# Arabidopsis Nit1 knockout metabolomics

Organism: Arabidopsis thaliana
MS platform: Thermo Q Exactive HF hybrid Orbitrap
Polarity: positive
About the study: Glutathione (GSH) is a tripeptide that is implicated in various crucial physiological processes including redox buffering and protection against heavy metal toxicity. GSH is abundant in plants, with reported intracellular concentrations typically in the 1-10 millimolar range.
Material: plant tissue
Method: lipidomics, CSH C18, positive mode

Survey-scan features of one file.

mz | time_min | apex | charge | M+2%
209.081 | 5.74 | 7.4e5 | - | -
597.541 | 5.74 | 6.5e5 | 1 | -
599.484 | 5.74 | 6.5e5 | 1 | -
203.180 | 5.74 | 6.2e5 | - | -
769.488 | 5.74 | 6.2e5 | - | -
850.640 | 5.75 | 2.1e6 | - | -
547.346 | 5.75 | 1.1e6 | 1 | 7
828.656 | 5.76 | 2.1e6 | 1 | 19
758.570 | 5.76 | 1.0e6 | 1 | -
901.549 | 5.76 | 8.0e5 | 1 | -
768.544 | 5.76 | 7.7e5 | 1 | -
560.472 | 5.76 | 7.1e5 | 1 | -
919.559 | 5.76 | 6.5e5 | 1 | -
186.135 | 5.76 | 6.1e5 | - | -
537.536 | 5.76 | 5.8e5 | 1 | -
532.441 | 5.77 | 4.8e6 | 1 | 7
540.536 | 5.77 | 1.8e6 | 1 | 9
515.414 | 5.77 | 1.4e6 | 1 | -
760.586 | 5.77 | 1.2e6 | 1 | 17
791.566 | 5.77 | 1.1e6 | 1 | 25
801.621 | 5.77 | 7.2e5 | - | -
896.675 | 5.77 | 6.1e5 | 1 | -
537.396 | 5.77 | 5.9e5 | - | -
770.571 | 5.79 | 1.6e6 | 1 | -
800.617 | 5.79 | 1.2e6 | - | -
993.650 | 5.80 | 1.9e6 | 1 | 25
868.608 | 5.80 | 1.6e6 | 1 | 18
988.695 | 5.80 | 5.7e5 | 1 | -
451.358 | 5.81 | 2.3e6 | 1 | 13
350.255 | 5.81 | 7.7e5 | - | -
886.557 | 5.82 | 2.2e6 | - | -
864.574 | 5.82 | 1.7e6 | 1 | 18
300.145 | 5.82 | 1.3e6 | - | -
659.538 | 5.82 | 1.3e6 | 1 | -
851.643 | 5.82 | 1.3e6 | - | -
551.426 | 5.82 | 1.3e6 | 1 | 12
747.609 | 5.82 | 1.2e6 | 1 | -
503.411 | 5.82 | 9.3e5 | 1 | -
654.583 | 5.82 | 9.0e5 | 1 | 25
805.614 | 5.82 | 8.9e5 | - | -
281.165 | 5.82 | 7.4e5 | - | -
817.580 | 5.82 | 6.5e5 | 1 | 19
302.145 | 5.82 | 6.4e5 | - | -
765.619 | 5.82 | 6.0e5 | 1 | -
798.642 | 5.82 | 6.0e5 | 1 | -
627.552 | 5.82 | 5.7e5 | - | -
191.071 | 5.82 | 5.7e5 | - | -
620.550 | 5.82 | 5.5e5 | - | -
789.617 | 5.84 | 3.9e6 | - | -
573.488 | 5.84 | 3.6e6 | 1 | 7
629.456 | 5.84 | 2.8e6 | 1 | 12
313.274 | 5.84 | 2.5e6 | 1 | -
335.258 | 5.84 | 2.2e6 | 1 | -
236.168 | 5.84 | 1.9e6 | - | -
152.129 | 5.84 | 1.8e6 | - | -
131.163 | 5.84 | 1.5e6 | - | -
152.133 | 5.84 | 1.1e6 | - | -
156.113 | 5.84 | 1.0e6 | - | -
619.546 | 5.84 | 1.0e6 | - | -
478.390 | 5.84 | 9.5e5 | 1 | -
152.379 | 5.84 | 7.8e5 | - | -
678.604 | 5.84 | 7.1e5 | 1 | -
671.440 | 5.84 | 6.7e5 | 1 | -
791.623 | 5.84 | 6.7e5 | - | -
153.367 | 5.84 | 6.4e5 | - | -
151.076 | 5.84 | 6.3e5 | - | -
228.105 | 5.84 | 6.2e5 | - | -
258.098 | 5.84 | 6.2e5 | - | -
766.654 | 5.84 | 6.1e5 | - | -
662.573 | 5.85 | 1.6e6 | - | -
617.515 | 5.85 | 8.1e5 | 1 | -
534.525 | 5.88 | 5.8e6 | 1 | -
1165.010 | 5.88 | 1.5e6 | 1 | 29
165.861 | 5.88 | 1.4e6 | 2 | -
800.657 | 5.88 | 1.2e6 | - | -
753.551 | 5.88 | 1.2e6 | 1 | 11
748.592 | 5.88 | 1.1e6 | - | -
903.564 | 5.88 | 6.6e5 | - | -
166.111 | 5.88 | 6.2e5 | - | -
710.520 | 5.88 | 3.1e6 | - | -
736.544 | 5.88 | 1.8e6 | 1 | -
165.865 | 5.88 | 8.7e5 | - | -
170.117 | 5.88 | 6.7e5 | - | -
607.392 | 5.88 | 6.2e5 | 1 | -
778.591 | 5.90 | 3.4e6 | 1 | 14
406.794 | 5.90 | 8.8e5 | 2 | -
723.511 | 5.90 | 5.6e5 | - | -
752.566 | 5.90 | 5.7e6 | 1 | -
574.518 | 5.90 | 4.1e6 | 1 | 9
707.493 | 5.90 | 3.1e6 | - | -
887.568 | 5.90 | 1.4e6 | 1 | 21
800.617 | 5.90 | 1.1e6 | 1 | -
722.532 | 5.90 | 6.7e5 | - | -
848.506 | 5.90 | 6.6e5 | 1 | -
856.608 | 5.91 | 8.3e5 | 1 | -
801.660 | 5.91 | 7.8e5 | - | -
805.613 | 5.91 | 6.6e5 | 1 | 17
795.540 | 5.94 | 8.7e5 | 1 | -
612.559 | 5.94 | 7.7e5 | 1 | -
339.290 | 5.95 | 2.4e6 | 1 | -
313.274 | 5.95 | 3.4e6 | 1 | -
577.520 | 5.95 | 2.5e6 | 1 | -
802.642 | 5.95 | 2.5e6 | 1 | 19
770.571 | 5.95 | 2.5e6 | 1 | 13
611.557 | 5.95 | 1.2e6 | - | -
629.567 | 5.95 | 1.1e6 | 1 | -
595.531 | 5.95 | 1.0e6 | - | -
664.604 | 5.95 | 9.2e5 | 1 | 17
188.055 | 5.95 | 5.8e5 | - | -
420.810 | 5.96 | 6.7e5 | 2 | -
141.001 | 5.97 | 3.9e6 | 1 | -
865.527 | 5.98 | 6.7e5 | 1 | -
909.539 | 5.98 | 1.2e6 | 1 | 38
596.527 | 5.98 | 9.7e5 | 1 | -
891.528 | 5.98 | 5.7e5 | 1 | 41
324.217 | 5.99 | 3.9e6 | 1 | 4
762.602 | 5.99 | 3.0e6 | 1 | 14
938.680 | 6.00 | 5.3e6 | 1 | 18
812.694 | 6.00 | 3.0e6 | 1 | 20
366.264 | 6.00 | 1.5e6 | - | -
766.654 | 6.00 | 1.0e6 | 1 | 19
475.431 | 6.00 | 9.8e5 | 1 | -
151.076 | 6.00 | 7.2e5 | 1 | -
209.081 | 6.00 | 6.2e5 | - | -
214.080 | 6.01 | 1.5e6 | - | -
944.638 | 6.02 | 5.7e6 | 1 | 8
301.141 | 6.02 | 3.5e6 | 1 | -
768.579 | 6.03 | 2.9e6 | 1 | 17
925.539 | 6.03 | 1.2e6 | 1 | 29
413.267 | 6.03 | 7.9e5 | - | -
796.610 | 6.03 | 5.6e5 | 1 | -
903.565 | 6.04 | 2.8e6 | 1 | 20
163.133 | 6.04 | 1.8e6 | - | -
787.602 | 6.04 | 5.7e5 | - | -
436.343 | 6.04 | 9.8e5 | 1 | -
782.646 | 6.05 | 2.0e6 | 1 | -
812.580 | 6.05 | 6.7e5 | 1 | 18
765.619 | 6.05 | 6.3e5 | 1 | -
866.662 | 6.06 | 1.7e6 | - | -
811.674 | 6.06 | 8.9e5 | - | -
811.605 | 6.06 | 5.8e5 | - | -
767.635 | 6.07 | 2.7e6 | 1 | 22
131.163 | 6.07 | 1.4e6 | - | -
596.510 | 6.07 | 8.2e5 | 1 | -
200.074 | 6.07 | 7.3e5 | - | -
187.058 | 6.07 | 5.6e5 | - | -
654.605 | 6.08 | 3.6e6 | 1 | 8
810.600 | 6.08 | 1.3e6 | - | -
845.683 | 6.08 | 1.2e6 | - | -
969.650 | 6.08 | 7.0e5 | 1 | -
908.240 | 6.08 | 6.3e5 | 1 | 72
852.649 | 6.09 | 8.0e5 | 1 | 11
549.541 | 6.09 | 5.5e5 | 1 | -
214.102 | 6.09 | 1.4e6 | - | -
800.625 | 6.10 | 3.4e6 | 1 | -
242.121 | 6.10 | 6.7e5 | - | -
214.074 | 6.10 | 5.9e5 | - | -
805.582 | 6.11 | 4.7e6 | 1 | 15
814.633 | 6.11 | 8.3e5 | 1 | -
907.534 | 6.12 | 2.4e6 | 1 | 24
478.390 | 6.12 | 8.0e5 | - | -
763.604 | 6.12 | 5.7e5 | - | -
776.694 | 6.12 | 6.9e5 | - | -
891.529 | 6.12 | 6.8e5 | - | -
856.608 | 6.13 | 1.2e6 | 1 | -
915.526 | 6.14 | 3.5e6 | 1 | 37
908.237 | 6.15 | 6.9e5 | 1 | 65
1009.685 | 6.16 | 8.4e5 | 1 | -
983.651 | 6.16 | 5.9e5 | - | -
223.632 | 6.18 | 4.6e6 | 2 | -
223.389 | 6.18 | 4.2e6 | 2 | -
980.648 | 6.18 | 3.6e6 | 1 | 51
223.639 | 6.18 | 3.0e6 | 2 | -
720.554 | 6.18 | 2.5e6 | 1 | -
994.666 | 6.18 | 2.2e6 | 1 | 51
895.627 | 6.18 | 1.1e6 | - | -
861.789 | 6.18 | 7.9e5 | - | -
953.602 | 6.18 | 6.6e5 | - | -
834.531 | 6.18 | 6.1e5 | 1 | -
223.130 | 6.18 | 6.1e5 | - | -
1008.682 | 6.19 | 8.0e5 | - | -
937.532 | 6.19 | 6.2e5 | - | -
927.103 | 6.19 | 5.9e5 | - | -
886.246 | 6.19 | 5.9e5 | - | -
304.212 | 6.20 | 6.1e5 | - | -
900.933 | 6.21 | 6.0e5 | - | -
684.204 | 6.22 | 2.5e6 | 1 | 51
838.658 | 6.22 | 1.2e6 | 1 | -
568.428 | 6.22 | 7.6e5 | 1 | -
751.552 | 6.22 | 6.5e5 | 1 | -
522.598 | 6.22 | 5.6e5 | - | -
870.622 | 6.23 | 1.5e6 | 1 | -
552.433 | 6.23 | 9.6e5 | - | -
214.102 | 6.24 | 1.1e6 | - | -
844.608 | 6.25 | 5.3e6 | 1 | 17
814.633 | 6.25 | 4.3e6 | 1 | 18
939.549 | 6.25 | 2.9e6 | 1 | 39
714.657 | 6.25 | 1.0e6 | 1 | -
746.571 | 6.25 | 9.8e5 | 1 | 11
896.675 | 6.25 | 9.7e5 | 1 | -
